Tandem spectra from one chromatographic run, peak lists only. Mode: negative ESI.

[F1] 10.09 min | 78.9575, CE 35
78.9575 100
78.9775 2

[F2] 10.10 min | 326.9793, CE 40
62.9626 9
78.1078 2
78.9575 3
80.9731 21
134.8533 2
157.0095 2
181.0258 6
198.9613 1
199.0362 100
226.8360 1
226.9868 2
229.0144 2
244.9975 37
263.0084 23

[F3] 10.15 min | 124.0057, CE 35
69.0332 18
79.9557 49
124.0058 100

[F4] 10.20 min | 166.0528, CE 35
68.9942 15
79.9557 34
80.9636 3
87.0072 2
94.9789 1
122.0231 1
122.0314 1
166.0527 100

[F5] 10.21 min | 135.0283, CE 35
65.9969 9
71.0122 6
72.9916 17
75.0071 100
78.9573 10
87.0436 17
89.0229 10
90.9697 40
109.9404 59
117.0092 7
135.0284 67

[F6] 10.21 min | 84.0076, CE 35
57.1801 78
57.9746 86
73.7446 84
82.2026 82
82.2086 100

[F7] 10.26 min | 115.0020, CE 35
53.9511 3
59.0123 5
68.9942 11
71.0124 100
71.0487 14
72.0155 4
79.9556 6
115.0021 11

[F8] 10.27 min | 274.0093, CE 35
66.0275 47
88.0822 55
112.1507 47
114.1107 52
177.2089 61
202.0245 100

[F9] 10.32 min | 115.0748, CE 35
59.0121 5
68.9942 12
71.0123 100
71.0487 13
72.0441 4
73.0391 6
79.9555 8
82.0936 4
115.0747 40

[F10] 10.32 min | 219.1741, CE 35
96.9586 2
98.9543 1
219.1743 100

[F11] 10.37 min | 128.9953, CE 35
58.9924 74
68.9942 64
74.9924 11
85.0277 15
110.0973 3
110.9687 7
128.9951 100

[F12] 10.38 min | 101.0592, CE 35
56.9943 79
60.9916 49
73.0278 2
99.0411 7
101.0591 100

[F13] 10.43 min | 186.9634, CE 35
60.9916 9
88.9618 1
88.9864 100
89.0086 2
89.9899 1
96.9585 4

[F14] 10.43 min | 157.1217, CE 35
58.9917 2
71.9044 2
85.0178 2
86.0231 13
90.9695 3
113.0591 9
151.8649 3
157.1219 100

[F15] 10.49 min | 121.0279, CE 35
65.0385 1
93.0331 10
94.9911 2
108.0189 1
121.0279 100

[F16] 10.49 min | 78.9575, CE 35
60.9915 1
63.9609 1
78.9575 100

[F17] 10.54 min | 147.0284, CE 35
60.9351 35
66.0402 31
87.0074 69
147.0281 100

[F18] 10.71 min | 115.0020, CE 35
59.0123 6
65.0614 3
68.9942 14
71.0123 100
71.0486 5
75.1015 3
115.0021 11

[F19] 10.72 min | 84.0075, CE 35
51.5925 71
56.6088 88
57.9710 82
66.9344 80
75.7222 100
78.1570 83

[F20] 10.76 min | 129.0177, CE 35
58.9924 19
68.9942 16
85.0051 1
85.0279 100
85.0483 2
86.0313 13
129.0175 7

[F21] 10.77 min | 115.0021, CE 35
59.0122 10
60.9915 50
65.0897 6
65.9338 5
72.9682 22
73.0279 100
74.9921 6
99.0070 11
99.9241 14

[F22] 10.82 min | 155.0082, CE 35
67.0285 3
68.0127 100
75.0072 23
75.9444 3
83.0236 22
94.8646 3
96.9585 94
111.0186 32
111.0555 4
112.0134 3
155.0087 29

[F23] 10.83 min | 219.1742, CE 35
96.9585 1
98.9542 2
113.0593 2
157.0491 1
176.0086 1
201.0390 1
219.1742 100

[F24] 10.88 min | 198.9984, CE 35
58.9924 24
61.0674 1
68.0126 55
68.9942 26
78.9575 26
81.9275 1
83.0237 2
87.0051 1
111.0184 26
112.0026 2
113.9661 1
117.9060 1
128.9952 100
130.9925 2
136.9902 2
146.9862 13
155.0083 34
173.0712 1
176.9412 3
180.9884 3

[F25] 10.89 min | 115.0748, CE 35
59.0124 7
68.9942 8
71.0123 100
71.0487 16
72.0442 5
115.0750 44

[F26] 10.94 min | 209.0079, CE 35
75.0071 2
87.0071 2
93.0330 1
100.9861 1
121.0279 100
121.0644 2
122.0314 2
147.0071 17
165.0178 25
165.0401 1
190.9973 4

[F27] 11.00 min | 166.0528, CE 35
60.9915 1
68.9942 11
79.9355 1
79.9557 36
80.9634 2
94.9791 3
122.0312 1
122.9659 2
140.9763 1
166.0527 100

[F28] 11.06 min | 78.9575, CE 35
78.9174 1
78.9575 100
78.9793 1

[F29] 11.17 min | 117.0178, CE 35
60.9916 6
72.9682 2
73.0279 100
74.0313 1
99.0072 9
99.9241 2
117.0177 27

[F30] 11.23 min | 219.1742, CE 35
78.9573 1
219.1742 100

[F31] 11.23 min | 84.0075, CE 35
53.1063 100
63.5054 98
65.2935 100

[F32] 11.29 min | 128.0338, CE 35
58.9924 100
68.9942 92
85.0277 28
128.0334 59

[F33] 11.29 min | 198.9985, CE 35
58.9923 23
68.9940 26
78.9574 25
111.0184 5
111.0435 2
112.0024 4
126.0288 2
127.0130 2
127.0328 3
128.9952 100
146.9860 13
155.9925 9
176.9406 7

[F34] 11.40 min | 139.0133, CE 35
68.0125 15
70.0434 8
73.0281 9
74.9922 100
78.9575 54
96.9679 8
102.1260 7
102.9898 7
113.9338 7

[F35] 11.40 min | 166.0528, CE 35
60.9915 1
68.9942 10
79.9346 1
79.9557 36
80.9636 3
94.9793 1
122.0231 1
122.9659 2
140.9765 1
166.0528 100

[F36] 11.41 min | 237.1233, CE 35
59.0123 3
73.0875 2
78.9575 16
107.0225 3
116.9267 4
119.1529 2
149.0594 3
158.8914 15
159.8926 21
166.0529 29
193.1331 17
200.0760 3
219.8596 5
237.1234 100

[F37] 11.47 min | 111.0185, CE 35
68.0240 64
80.9640 27
99.9326 19
111.0186 100

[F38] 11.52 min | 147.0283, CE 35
52.9550 29
65.0470 35
83.0419 36
83.9827 35
85.0281 87
87.0076 78
120.0650 40
129.0178 53
147.0283 100

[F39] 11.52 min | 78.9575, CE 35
60.9916 1
78.9575 100

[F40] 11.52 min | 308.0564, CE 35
78.9575 16
79.9557 1
96.9413 2
96.9680 100
96.9918 2
149.9923 1
166.0529 17

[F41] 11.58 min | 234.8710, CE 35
65.0341 2
78.9574 2
90.9085 2
127.0445 1
139.8913 1
147.0437 13
156.8936 5
167.1111 1
216.8605 2
216.9145 5
220.1457 53
234.8710 100

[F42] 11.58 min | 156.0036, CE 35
68.0239 100
69.0274 1
74.9922 2
78.9575 5
90.9698 21
92.0487 1
112.0137 13
112.0388 9
113.0592 1
128.1064 1

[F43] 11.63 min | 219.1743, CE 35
78.9576 1
219.1743 100

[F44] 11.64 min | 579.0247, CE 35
52.9028 1
78.9575 88
96.9680 36
111.0185 71
127.0283 2
138.9788 2
158.9239 100
158.9792 2
174.9786 5
176.9343 4
182.1678 2
192.9892 8
211.0004 6
236.9801 2
254.9897 18
272.9564 28
280.0214 4
290.9670 7
305.0172 13
323.0270 19
371.4394 2
384.9830 25
402.9926 29
412.2963 2
508.8352 2

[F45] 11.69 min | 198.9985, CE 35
58.9924 20
68.9941 30
75.0250 1
78.9575 18
85.9568 2
112.0023 2
127.0131 12
128.9583 2
128.9952 100
129.0276 1
129.0363 2
130.9909 2
145.9597 1
146.9859 15
155.0083 2
158.9855 2
159.1118 3
176.9407 5
180.9418 2
181.1332 3

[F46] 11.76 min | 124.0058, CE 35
55.2141 31
63.8715 38
64.2467 36
68.7464 33
73.3343 37
79.8426 39
79.9557 47
91.2428 41
94.6953 46
124.0055 100

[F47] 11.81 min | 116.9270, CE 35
60.9916 1
72.9682 1
73.0279 2
99.9242 17
100.9241 1
116.9269 100

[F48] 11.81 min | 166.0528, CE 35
56.9942 1
60.9915 1
68.9942 12
79.9557 37
79.9762 1
80.9635 3
94.0281 1
122.0231 7
122.9658 3
140.9765 1
166.0527 100

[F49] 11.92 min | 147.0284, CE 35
53.9834 31
59.0125 54
62.9350 35
72.0288 47
80.0502 36
85.0279 77
87.0071 85
90.1192 34
147.0279 100

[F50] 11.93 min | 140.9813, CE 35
74.9922 4
78.9574 1
112.9547 1
112.9864 58
113.0228 1
113.9899 2
140.9812 100

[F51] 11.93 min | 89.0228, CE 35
60.9916 7
71.0121 5
73.0097 3
87.0072 3
89.0228 100

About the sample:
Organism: Mus musculus
Mass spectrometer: Thermo Q Exactive Orbitrap
Preparation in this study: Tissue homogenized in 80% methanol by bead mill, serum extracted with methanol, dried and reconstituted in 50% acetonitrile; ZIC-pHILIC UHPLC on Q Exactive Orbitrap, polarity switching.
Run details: genotype: Akita diabetic dam; material: fetal heart; treatment: 13C-glucose infusion of dam for 3 hours; time: embryonic day 10; health: diabetic pregnancy (hyperglycemic)
Study: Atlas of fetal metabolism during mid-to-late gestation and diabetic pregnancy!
